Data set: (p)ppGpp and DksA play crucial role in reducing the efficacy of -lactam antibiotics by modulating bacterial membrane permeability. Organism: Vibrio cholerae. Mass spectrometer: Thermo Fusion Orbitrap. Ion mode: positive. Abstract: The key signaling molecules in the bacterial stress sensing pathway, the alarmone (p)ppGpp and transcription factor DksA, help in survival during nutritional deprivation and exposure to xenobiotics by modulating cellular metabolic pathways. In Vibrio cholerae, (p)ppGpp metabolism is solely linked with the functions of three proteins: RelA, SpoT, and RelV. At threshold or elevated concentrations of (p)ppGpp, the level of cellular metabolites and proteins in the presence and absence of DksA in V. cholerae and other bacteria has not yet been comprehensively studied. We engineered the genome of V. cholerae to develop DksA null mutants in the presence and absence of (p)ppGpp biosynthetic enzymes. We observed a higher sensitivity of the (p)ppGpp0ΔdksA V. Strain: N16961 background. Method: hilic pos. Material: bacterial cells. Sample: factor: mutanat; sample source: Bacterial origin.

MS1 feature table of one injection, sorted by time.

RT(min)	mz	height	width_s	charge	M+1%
19.64	316.2847	1.1e4	12	-	-
19.64	414.3213	1.1e4	9	-	-
19.64	320.3160	1.0e4	23	-	-
19.64	151.0965	9.9e3	103	-	-
19.64	404.9554	9.3e3	12	-	-
19.64	303.2894	8.8e3	21	-	-
19.64	530.3687	7.4e3	7	-	-
19.64	321.2061	7.4e3	9	-	-
19.64	466.2930	6.5e3	9	-	-
19.64	286.2378	6.4e3	107	-	-
19.67	364.3422	1.7e4	16	-	-
19.67	352.3210	1.7e4	9	-	-
19.67	507.2280	1.6e4	9	-	-
19.67	253.9795	1.6e4	12	-	-
19.67	701.0049	1.5e4	7	-	-
19.67	699.0061	1.4e4	7	-	-
19.67	318.2063	1.4e4	7	-	-
19.67	356.3159	1.4e4	9	-	-
19.67	300.2897	1.3e4	9	-	-
19.67	313.1434	1.1e4	12	-	-
19.67	402.9555	1.1e4	11	-	-
19.67	237.1962	1.0e4	16	-	-
19.67	298.0574	9.7e3	7	-	-
19.67	336.3261	8.0e3	14	-	-
19.67	410.3742	7.1e3	11	-	-
19.67	412.3898	6.7e3	7	-	-
19.67	148.0250	6.4e3	12	-	-
19.67	174.0775	4.8e3	21	-	-
19.70	338.3418	6.2e4	14	1	26
19.70	384.3473	5.3e4	12	1	24
19.70	367.2381	5.0e4	11	1	30
19.70	394.3083	3.9e4	14	1	25
19.70	251.9811	3.9e4	12	-	-
19.70	429.2403	3.6e4	11	1	28
19.70	388.3422	3.5e4	14	1	26
19.70	409.2716	3.5e4	14	1	30
19.70	414.4055	3.1e4	14	1	25
19.70	422.3032	2.7e4	14	1	25
19.70	442.4004	2.1e4	16	-	-
19.70	88.0217	1.0e4	9	-	-
19.70	425.3050	8.9e3	9	-	-
19.70	449.3375	8.6e3	11	-	-
19.70	310.3105	8.0e3	34	-	-
19.70	361.9814	6.8e3	14	-	-
19.73	125.1074	2.6e4	20	-	-
19.73	344.2657	2.1e4	59	-	-
19.73	416.3736	9.9e3	11	-	-
19.73	457.2717	9.9e3	25	-	-
19.73	399.3470	8.2e3	20	-	-
19.73	641.4446	7.3e3	16	-	-
19.73	541.3924	6.5e3	9	-	-
19.73	122.0965	5.2e3	18	-	-
19.73	271.8059	4.5e3	11	-	-
19.76	191.1040	1.1e4	59	-	-
19.76	447.3471	1.1e4	14	-	-
19.76	224.1070	5.9e3	14	-	-
19.79	427.3784	1.4e4	23	-	-
19.79	269.0995	1.1e4	18	-	-
19.79	384.7723	9.2e3	16	-	-
19.82	353.2224	4.5e4	16	1	29
19.82	531.4079	4.3e4	16	1	29
19.82	462.3613	2.2e4	20	-	-
19.82	444.4049	1.6e4	20	-	-
19.82	569.3637	1.4e4	20	1	33
19.82	483.2907	1.0e4	28	-	-
19.82	465.3342	5.8e3	7	-	-
19.82	273.8032	4.6e3	12	-	-
19.85	170.1540	8.1e3	20	-	-
19.85	169.0761	7.9e3	11	-	-
19.85	460.6265	7.7e3	89	-	-
19.85	538.1627	6.6e3	39	-	-
19.85	292.7926	5.0e3	69	-	-
19.85	268.1041	4.8e3	11	-	-
19.85	146.1652	4.7e3	35	-	-
19.88	181.1699	6.5e4	18	1	13
19.88	722.5100	3.7e4	21	-	-
19.88	288.2897	2.8e4	23	1	20
19.88	175.1635	1.8e4	154	-	-
19.88	112.0758	5.0e3	30	-	-
19.88	276.8317	5.0e3	59	-	-
19.91	237.2326	1.9e4	11	-	-
19.91	223.2169	1.3e4	12	-	-
19.91	708.5116	1.1e4	21	-	-
19.91	394.3467	4.6e3	16	-	-
19.94	209.2012	1.3e4	16	-	-
19.94	203.0811	7.0e3	96	-	-
19.94	484.6529	6.6e3	62	-	-
19.97	515.4131	5.0e4	21	1	36
19.97	139.1231	2.5e4	28	-	-
19.97	573.4662	2.1e4	25	1	36
19.97	167.1543	1.7e4	21	-	-
19.97	560.4711	1.1e4	25	-	-
20.00	701.4097	3.1e4	20	1	46
20.00	242.7948	2.2e4	112	-	-
20.00	537.3949	1.1e4	18	-	-
20.00	402.6680	7.7e3	101	-	-
20.00	388.7202	5.6e3	69	-	-
20.00	612.1819	5.4e3	41	-	-
20.00	152.8883	5.2e3	32	-	-
20.02	202.1801	2.4e4	55	-	-
